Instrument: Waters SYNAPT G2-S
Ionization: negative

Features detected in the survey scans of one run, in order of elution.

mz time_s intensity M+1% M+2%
728.6513 89 1.3e5 - -
296.8682 89 1.3e5 - -
307.9912 89 1.3e5 - -
626.6802 89 1.2e5 - -
760.5991 89 1.0e5 - -
341.9142 89 1.0e5 - -
746.6191 89 9.5e4 - -
418.8775 89 9.3e4 - -
494.7658 89 9.3e4 - -
690.7022 89 8.8e4 - -
750.6322 89 8.7e4 - -
572.7497 89 8.2e4 - -
254.8553 89 8.0e4 - -
768.6032 89 7.9e4 - -
730.6474 89 7.8e4 - -
217.9757 89 7.1e4 - -
588.7180 89 6.7e4 - -
886.5540 89 6.5e4 - -
614.7170 89 6.4e4 - -
918.4999 89 6.4e4 - -
762.5971 89 6.4e4 - -
532.7933 89 6.2e4 - -
318.8514 89 6.0e4 - -
343.9125 89 6.0e4 - -
904.5189 89 5.4e4 - -
208.0275 89 5.2e4 - -
576.7614 89 5.0e4 - -
358.8378 89 4.9e4 - -
556.7795 89 4.8e4 - -
461.8664 89 4.8e4 - -
190.9642 89 4.8e4 - -
642.6504 89 4.7e4 - -
708.6661 89 4.6e4 - -
752.6265 89 4.6e4 - -
164.9853 89 4.4e4 - -
354.0620 89 4.4e4 - -
184.9872 89 4.3e4 - -
312.8450 89 4.3e4 - -
492.7472 89 4.1e4 - -
773.6674 89 3.9e4 - -
